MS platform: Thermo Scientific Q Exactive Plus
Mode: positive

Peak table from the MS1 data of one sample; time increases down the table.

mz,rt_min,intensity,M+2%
340.2114,8.85,5.0e5,-
384.2345,8.85,4.9e5,-
475.2164,8.87,1.8e6,4
520.2741,8.87,1.2e6,-
323.2059,8.87,5.5e5,-
525.3059,8.88,3.8e6,-
88.0756,8.88,2.4e6,-
516.7926,8.89,1.6e6,-
383.0060,8.89,1.5e6,-
508.2785,8.89,8.3e5,-
523.3024,8.91,3.8e6,-
569.3690,8.91,1.6e6,-
1092.6716,8.91,1.2e6,17
113.9635,8.91,1.0e6,-
430.2822,8.91,7.5e5,-
554.3460,8.91,6.9e5,-
557.8303,8.91,6.1e5,-
324.2376,8.92,7.4e5,-
267.1224,8.93,6.2e5,-
496.3210,8.93,5.7e5,-
536.3105,8.95,1.1e6,-
544.8238,8.95,4.9e5,-
532.2955,8.96,6.9e5,-
547.3188,8.97,3.5e6,-
118.0860,8.97,1.7e6,-
422.2483,8.97,9.1e5,-
488.3418,8.97,5.6e5,-
530.2918,8.99,7.1e5,-
437.2718,9.00,4.0e6,-
428.7587,9.00,1.7e6,-
538.8056,9.00,1.3e6,-
420.2453,9.00,5.2e5,-
379.5709,9.01,1.7e6,-
390.9218,9.01,1.2e6,-
373.8954,9.01,1.2e6,-
591.3825,9.01,1.2e6,-
1136.6977,9.01,9.4e5,20
319.1647,9.01,8.6e5,-
513.9461,9.01,7.3e5,-
385.2462,9.01,7.1e5,-
576.3602,9.01,5.5e5,-
545.3154,9.03,3.4e6,-
506.2221,9.04,1.5e6,4
452.2952,9.04,5.7e5,-
558.3237,9.05,8.6e5,-
518.3342,9.05,5.2e5,-
519.2427,9.07,1.2e6,-
564.3007,9.07,7.3e5,-
554.3089,9.07,6.8e5,-
569.3322,9.08,3.2e6,-
395.5819,9.11,6.6e5,-
394.2463,9.12,4.0e6,-
399.9219,9.12,3.3e6,-
388.5708,9.12,2.2e6,-
560.8190,9.12,1.2e6,-
613.3956,9.12,8.3e5,-
552.3050,9.12,7.5e5,-
570.3351,9.12,7.4e5,-
1180.7249,9.12,5.0e5,-
459.2849,9.13,3.9e6,-
567.3290,9.13,3.2e6,-
450.7716,9.13,2.1e6,-
444.2615,9.13,9.3e5,-
442.2584,9.13,7.0e5,-
580.3359,9.16,8.2e5,-
576.3217,9.17,6.8e5,-
474.3080,9.17,5.7e5,-
591.3450,9.19,2.8e6,-
811.4459,9.20,2.1e6,14
455.3512,9.20,8.5e5,-
403.2463,9.21,3.7e6,-
410.2572,9.21,1.6e6,-
325.1126,9.21,7.2e5,-
738.8448,9.21,7.2e5,-
257.0805,9.21,5.7e5,-
97.0282,9.21,5.2e5,-
589.3419,9.23,2.6e6,-
550.2483,9.23,1.7e6,7
582.8318,9.23,1.0e6,-
398.9062,9.23,8.3e5,-
404.5817,9.23,7.1e5,-
592.3480,9.23,7.0e5,-
574.3182,9.23,5.8e5,-
393.2304,9.23,5.5e5,-
184.1150,9.24,1.6e6,-
563.2690,9.24,1.2e6,-
466.2747,9.25,9.8e5,-
243.1105,9.25,4.9e5,-
602.3499,9.25,4.8e5,-
481.2980,9.27,3.5e6,-
472.7848,9.27,1.6e6,-
464.2717,9.27,6.6e5,-
598.3347,9.28,5.5e5,-
613.3581,9.29,2.5e6,-
496.3209,9.29,5.0e5,-
626.3785,9.31,3.2e6,-
436.5996,9.31,4.8e5,-
596.3312,9.31,4.8e5,-
424.9325,9.32,4.1e6,-
619.8684,9.32,3.2e6,-
413.5815,9.32,1.8e6,-
419.2570,9.32,1.5e6,-
407.9058,9.32,9.3e5,-
414.9170,9.32,4.8e5,-
611.3550,9.33,1.8e6,-
604.8449,9.33,8.7e5,-
422.2535,9.36,6.0e5,-
414.3057,9.36,5.2e5,-
503.3109,9.39,3.1e6,-
494.7978,9.39,1.5e6,-
488.2876,9.39,9.3e5,-
486.2846,9.39,6.9e5,-
279.1800,9.39,6.0e5,-
648.3916,9.40,2.7e6,-
594.2746,9.40,1.5e6,6
458.9684,9.40,6.5e5,-
620.3477,9.40,5.5e5,-
451.2750,9.40,4.9e5,-
641.8814,9.41,2.6e6,-
428.2571,9.41,2.6e6,-
433.9325,9.41,2.4e6,-
635.3711,9.41,2.3e6,-
633.3682,9.41,1.5e6,-
422.5811,9.41,1.5e6,-
607.2949,9.41,1.2e6,-
626.8580,9.41,8.8e5,-
618.3444,9.41,5.2e5,-
285.0754,9.44,2.2e6,-
436.9288,9.44,8.7e5,-
429.5924,9.44,8.2e5,-
431.2537,9.44,5.0e5,-
473.6434,9.48,9.0e5,-
678.9176,9.49,3.4e6,-
525.3238,9.49,3.3e6,-
670.4043,9.49,2.0e6,-
516.8106,9.49,1.8e6,-
508.2973,9.49,7.4e5,-
642.3606,9.49,6.5e5,-
465.9506,9.49,5.0e5,-
613.2987,9.49,4.7e5,-
448.6078,9.51,4.0e6,-
442.9323,9.51,3.8e6,-
657.3840,9.51,2.1e6,-
663.8944,9.51,2.1e6,-
437.2568,9.51,2.1e6,-
510.3006,9.51,1.2e6,-
655.3811,9.51,1.0e6,-
648.8707,9.51,7.2e5,-
444.2678,9.52,1.5e6,-
432.9168,9.52,5.5e5,-
589.3011,9.53,2.8e6,-
287.0547,9.53,1.0e6,-
451.6043,9.53,1.0e6,-
445.9290,9.53,5.8e5,-
514.2823,9.53,4.7e5,-
498.2873,9.55,4.2e6,-
678.3506,9.55,1.4e6,-
480.2768,9.55,1.3e6,-
638.3007,9.56,1.3e6,8
651.3210,9.56,9.6e5,-
679.8985,9.56,8.5e5,-
700.9306,9.57,1.8e6,-
692.4173,9.57,1.0e6,-
488.3194,9.57,8.6e5,-
480.6258,9.57,5.0e5,-
463.2831,9.59,3.4e6,-
457.6075,9.59,3.4e6,-
694.4205,9.59,3.3e6,-
685.9073,9.59,1.2e6,-
677.3940,9.59,7.7e5,-
291.1699,9.60,2.8e6,-
547.3366,9.60,2.7e6,-
451.9319,9.60,2.6e6,-
458.9430,9.60,1.7e6,-
538.8234,9.60,1.3e6,-
679.3970,9.60,1.3e6,-
447.5920,9.60,6.9e5,-
530.3102,9.60,6.6e5,-
453.2675,9.60,5.8e5,-
458.3316,9.60,5.4e5,-
532.3133,9.61,7.9e5,-
466.2779,9.61,7.7e5,-
460.6042,9.61,6.0e5,-
731.4570,9.65,3.3e6,-
722.9438,9.65,1.1e6,-
714.4303,9.65,6.0e5,-
503.3291,9.65,5.0e5,-
477.9585,9.67,3.5e6,-
472.2830,9.67,3.5e6,-
466.6075,9.67,2.6e6,-
716.4336,9.67,1.9e6,-
990.5256,9.67,1.2e6,15
441.3357,9.67,1.0e6,-
487.3410,9.67,7.5e5,-
707.9206,9.67,7.4e5,-
469.3305,9.67,6.1e5,-
473.6184,9.68,1.9e6,-
701.4099,9.68,8.8e5,-
456.5919,9.68,4.9e5,-
480.9548,9.69,1.0e6,-
